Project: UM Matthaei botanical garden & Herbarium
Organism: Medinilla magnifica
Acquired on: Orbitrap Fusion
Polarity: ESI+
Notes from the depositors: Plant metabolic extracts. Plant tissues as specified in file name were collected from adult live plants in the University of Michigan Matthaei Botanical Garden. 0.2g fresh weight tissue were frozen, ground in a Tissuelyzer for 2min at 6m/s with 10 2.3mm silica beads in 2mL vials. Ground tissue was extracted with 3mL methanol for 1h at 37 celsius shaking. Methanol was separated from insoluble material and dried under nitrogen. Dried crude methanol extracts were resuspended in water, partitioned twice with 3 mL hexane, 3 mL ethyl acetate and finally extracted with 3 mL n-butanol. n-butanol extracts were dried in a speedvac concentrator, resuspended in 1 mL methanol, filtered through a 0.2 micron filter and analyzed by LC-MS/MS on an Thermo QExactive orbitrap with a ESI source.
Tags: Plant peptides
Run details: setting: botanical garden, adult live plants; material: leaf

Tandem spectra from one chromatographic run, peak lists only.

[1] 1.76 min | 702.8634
90.977/7; 158.964/15; 226.951/100; 294.938/6; 362.926/19; 430.915/5

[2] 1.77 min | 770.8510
90.977/8; 158.964/17; 226.951/100; 294.940/5; 362.926/26; 430.914/12

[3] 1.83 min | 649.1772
129.166/4; 157.007/6; 175.019/9; 187.019/8; 193.029/5; 199.019/7; 205.029/14; 217.029/28; 229.029/20; 235.039/36;
241.029/9; 247.039/30; 253.029/4; 259.040/22; 265.050/20; 271.040/12; 277.050/69; 289.050/25; 295.061/32; 301.050/8;
307.062/7; 319.060/69; 331.060/5; 337.071/100; 349.071/8; 355.081/16; 367.083/8; 379.081/7; 397.092/7; 409.095/8

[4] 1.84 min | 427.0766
66.013/3; 85.022/4; 90.903/4; 158.997/7; 170.996/12; 177.006/4; 182.997/7; 189.007/13; 201.007/13; 205.029/6;
219.017/11; 231.018/5; 235.039/5; 237.028/11; 243.018/23; 261.028/100; 265.024/19; 273.030/6; 277.049/8; 279.039/68;
291.040/24; 321.049/46; 336.227/8; 336.262/9; 336.319/5; 351.060/10; 399.082/5; 427.076/16

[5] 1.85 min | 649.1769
56.905/6; 78.086/6; 157.009/7; 175.017/8; 199.019/8; 205.030/15; 217.028/29; 229.029/11; 235.038/30; 247.040/32;
259.040/23; 265.050/21; 271.041/7; 277.050/74; 289.050/21; 295.060/27; 301.049/17; 307.060/11; 319.061/67; 337.070/100;
349.070/14; 355.083/22

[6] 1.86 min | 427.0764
82.904/5; 110.976/5; 170.996/14; 187.018/10; 189.007/13; 201.007/12; 217.030/15; 219.017/12; 235.038/11; 243.018/18;
261.028/100; 265.023/21; 277.050/16; 279.038/62; 291.039/17; 295.061/7; 298.998/6; 319.059/12; 321.049/43; 336.229/13;
336.264/7; 336.334/5; 337.070/14; 427.076/19

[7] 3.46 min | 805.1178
160.088/3; 164.089/3; 277.034/100; 278.037/71; 279.040/42; 280.042/20; 303.014/28; 304.016/27; 305.019/17; 306.021/7;
322.023/4; 339.114/4; 341.884/4; 406.781/4

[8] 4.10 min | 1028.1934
75.090/2; 81.034/5; 85.029/3; 86.873/3; 99.892/3; 109.029/4; 127.039/7; 153.018/61; 259.025/5; 262.041/3;
277.034/100; 297.061/5; 303.013/28; 315.071/3; 376.172/3; 412.266/3; 418.653/3; 460.820/4; 531.385/3; 534.956/3;
555.219/3; 890.242/3

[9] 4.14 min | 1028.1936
109.029/3; 127.039/9; 153.018/64; 259.023/3; 277.034/100; 297.061/5; 303.014/34; 315.070/4; 321.024/3; 465.072/2;
617.072/3

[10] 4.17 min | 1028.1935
81.034/3; 109.029/3; 127.039/6; 153.018/61; 171.029/2; 259.024/4; 277.034/100; 297.060/6; 303.013/34; 315.071/4;
321.026/3; 385.053/2; 411.034/2; 465.066/2; 475.285/2; 617.078/4; 948.348/2

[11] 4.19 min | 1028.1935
93.930/3; 109.029/3; 118.095/3; 127.039/5; 153.018/51; 211.001/3; 277.034/100; 303.013/28; 315.072/4; 617.077/6;
734.086/4

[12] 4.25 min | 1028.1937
81.034/3; 109.029/4; 127.040/5; 153.018/67; 171.028/3; 259.024/2; 277.034/100; 297.061/4; 303.013/38; 315.071/4;
336.110/5; 385.056/3; 404.677/2; 617.076/3; 964.190/2

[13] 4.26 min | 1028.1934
81.034/3; 109.029/3; 127.039/7; 153.018/58; 275.019/2; 277.034/100; 297.059/3; 303.014/30; 315.074/4; 336.132/2;
385.056/2; 617.080/3

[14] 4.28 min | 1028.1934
81.034/3; 109.029/4; 127.039/8; 153.018/62; 259.025/2; 277.034/100; 297.060/4; 303.013/33; 315.072/4; 321.024/3;
385.056/2; 617.077/4

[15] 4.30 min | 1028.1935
81.034/3; 109.029/4; 127.039/7; 153.018/67; 259.024/3; 277.034/100; 297.061/3; 303.013/30; 315.073/5; 321.023/3;
411.034/2; 617.076/4

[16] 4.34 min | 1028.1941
117.001/3; 127.039/7; 142.106/3; 153.018/63; 277.034/100; 297.061/5; 303.014/40; 315.074/5; 325.362/3; 341.135/3;
345.025/5; 355.181/3; 417.899/3; 427.377/3; 776.611/3; 937.087/4

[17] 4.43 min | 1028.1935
81.034/2; 109.029/5; 127.039/9; 153.018/58; 259.023/3; 277.034/100; 297.060/4; 303.014/33; 315.071/3; 321.025/3;
385.056/2; 617.079/4

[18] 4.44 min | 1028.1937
81.034/3; 109.029/4; 127.039/8; 153.018/59; 259.024/3; 277.034/100; 297.060/4; 303.013/32; 315.071/5; 321.025/3;
385.054/2; 617.075/4

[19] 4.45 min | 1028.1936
81.034/2; 109.029/4; 127.039/8; 153.018/59; 259.024/3; 277.034/100; 297.061/4; 303.013/31; 315.071/4; 321.024/3;
385.054/3; 617.079/3

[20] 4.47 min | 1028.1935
81.034/2; 109.029/5; 127.039/9; 153.018/62; 171.028/2; 259.024/3; 277.034/100; 297.060/4; 303.013/30; 315.071/4;
321.024/2; 385.055/3; 617.078/5; 937.092/3

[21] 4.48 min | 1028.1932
81.034/3; 109.029/4; 127.039/8; 153.018/63; 259.023/3; 277.034/100; 297.061/3; 303.013/30; 315.072/4; 617.076/3;
937.094/2

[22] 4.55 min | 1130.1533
115.865/2; 143.035/3; 153.018/100; 206.849/2; 261.043/3; 336.133/5; 368.026/3; 429.174/3; 477.025/13; 499.357/3;
577.010/3; 745.865/4; 773.072/4; 897.132/3; 943.107/22; 951.225/3; 1093.254/3

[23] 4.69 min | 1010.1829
153.018/47; 255.050/21; 277.034/49; 289.033/3; 299.018/4; 301.034/9; 303.013/14; 315.014/7; 317.028/3; 327.013/6;
328.993/3; 341.030/2; 345.024/100; 367.047/3; 369.024/3; 381.024/3; 385.055/3; 393.024/4; 411.035/14; 575.066/5

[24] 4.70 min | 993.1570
153.018/76; 255.050/25; 273.040/2; 277.034/77; 289.034/5; 299.019/4; 301.034/11; 303.013/17; 315.014/11; 317.030/4;
327.013/9; 328.993/5; 331.009/3; 339.013/3; 341.029/4; 343.008/3; 345.024/100; 355.044/3; 365.029/2; 367.007/3;
367.047/4; 369.024/5; 381.024/4; 383.040/3; 385.055/4; 393.024/5; 411.034/21; 575.066/3

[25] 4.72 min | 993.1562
85.029/2; 153.018/71; 255.050/27; 259.024/2; 277.034/75; 289.034/5; 299.019/5; 301.034/12; 303.013/16; 305.029/3;
315.014/10; 317.029/3; 321.023/2; 327.013/9; 328.992/5; 331.008/3; 339.012/2; 341.029/4; 343.008/2; 345.024/100;
355.045/2; 365.029/3; 367.007/3; 367.045/4; 369.024/5; 381.023/3; 383.040/3; 385.055/4; 393.024/6; 411.035/18;
575.068/3

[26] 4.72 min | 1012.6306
153.018/87; 154.021/19; 155.022/3; 255.050/27; 256.054/13; 257.055/4; 277.034/66; 278.038/30; 279.039/11; 283.024/3;
289.034/6; 299.018/3; 301.034/11; 302.039/5; 303.012/16; 304.017/8; 305.022/6; 315.014/7; 316.018/5; 317.025/3;
327.013/11; 328.018/3; 345.024/100; 346.027/54; 347.030/29; 367.043/3; 368.050/3; 381.025/3; 385.053/4; 386.060/3;
393.024/4; 394.026/4; 411.034/14; 412.039/8; 413.038/4; 418.994/3

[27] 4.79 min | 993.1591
77.893/6; 82.877/5; 133.846/6; 153.018/81; 255.051/19; 277.034/77; 303.014/16; 336.150/16; 336.189/10; 336.215/9;
345.025/100; 345.066/11; 411.037/15; 425.306/8; 624.023/7

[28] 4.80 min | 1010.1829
153.018/48; 255.049/23; 277.034/46; 289.034/2; 299.018/3; 301.034/9; 303.013/14; 315.014/7; 321.022/3; 327.013/3;
336.126/3; 336.168/6; 339.014/2; 345.024/100; 355.045/3; 367.045/3; 369.024/5; 377.092/2; 383.039/2; 385.054/6;
393.024/4; 411.034/12; 575.071/3; 644.927/2; 745.872/3; 870.636/2; 883.153/2; 964.395/3

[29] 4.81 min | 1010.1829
82.876/3; 153.018/43; 171.030/3; 255.050/21; 272.302/3; 277.035/47; 299.020/5; 301.034/7; 303.014/11; 315.013/9;
327.013/7; 336.168/6; 336.202/6; 345.024/100; 345.065/6; 345.748/3; 364.134/3; 367.045/4; 383.038/3; 401.385/3;
411.033/14; 429.471/3; 440.231/3; 555.145/4; 575.066/4; 710.655/3; 745.919/4

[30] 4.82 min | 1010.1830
153.018/48; 211.079/3; 255.050/19; 277.034/55; 299.020/6; 301.035/8; 303.013/13; 315.015/5; 321.027/4; 327.014/6;
328.992/4; 336.156/6; 336.194/6; 345.024/100; 393.023/6; 411.031/15; 575.065/4; 587.502/3; 646.948/3; 745.814/6;
886.725/4; 937.351/4; 964.209/4

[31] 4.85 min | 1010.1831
134.071/4; 153.018/42; 201.925/4; 248.093/4; 255.050/28; 273.800/4; 277.034/48; 301.034/7; 303.015/10; 315.014/7;
321.022/4; 328.993/5; 345.024/100; 411.034/12; 415.101/5; 978.142/5

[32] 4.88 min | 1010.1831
78.927/5; 153.019/49; 255.050/17; 272.094/5; 277.034/47; 301.036/8; 303.015/14; 327.012/7; 336.175/13; 345.024/100;
363.114/6; 367.042/7; 411.036/19; 535.745/6; 745.801/6; 821.763/6

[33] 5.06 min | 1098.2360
82.020/2; 104.906/2; 135.085/2; 153.018/14; 172.041/2; 219.755/3; 255.049/12; 277.034/30; 299.021/3; 301.034/9;
303.014/3; 317.032/3; 327.014/4; 336.213/5; 345.024/100; 575.067/9; 636.768/2

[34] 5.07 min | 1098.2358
153.018/14; 255.049/10; 277.034/31; 299.019/3; 301.034/11; 303.013/3; 317.030/3; 327.012/4; 336.222/5; 345.024/100;
575.068/10; 745.711/3; 917.345/2

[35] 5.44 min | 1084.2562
81.034/3; 109.029/4; 127.039/12; 153.018/68; 171.029/2; 259.024/3; 275.019/3; 277.034/100; 289.034/3; 297.060/5;
303.013/41; 315.071/3; 321.024/2; 385.056/4; 411.034/4; 429.047/2; 617.077/3

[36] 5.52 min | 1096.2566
82.868/4; 103.128/3; 109.030/5; 146.927/3; 153.018/28; 277.034/28; 289.034/100; 289.064/5; 303.014/12; 336.213/11;
385.128/40; 406.144/4; 413.124/16; 450.107/5; 450.428/4; 727.184/7; 742.185/4

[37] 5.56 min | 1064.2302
84.111/3; 107.909/3; 153.018/7; 255.051/6; 277.033/10; 289.034/10; 319.044/9; 331.045/41; 336.226/11; 385.056/7;
413.120/4; 427.138/6; 437.120/7; 455.133/100; 472.028/4; 709.170/4; 745.806/5; 971.362/4; 995.546/4

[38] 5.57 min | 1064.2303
79.943/5; 119.122/5; 255.049/9; 277.034/16; 289.034/14; 301.365/6; 319.044/14; 321.091/6; 331.044/43; 336.220/9;
336.262/13; 336.297/7; 385.055/8; 427.140/6; 455.134/100; 514.586/7; 745.750/8; 924.030/6

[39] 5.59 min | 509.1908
158.996/2; 237.027/3; 331.143/25; 349.153/38; 463.185/100; 481.197/3; 509.192/3

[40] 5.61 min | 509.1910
96.050/5; 183.892/6; 299.011/6; 331.144/20; 334.398/6; 336.239/16; 336.304/7; 339.148/5; 349.154/33; 425.381/7;
453.685/7; 463.184/100; 466.677/7
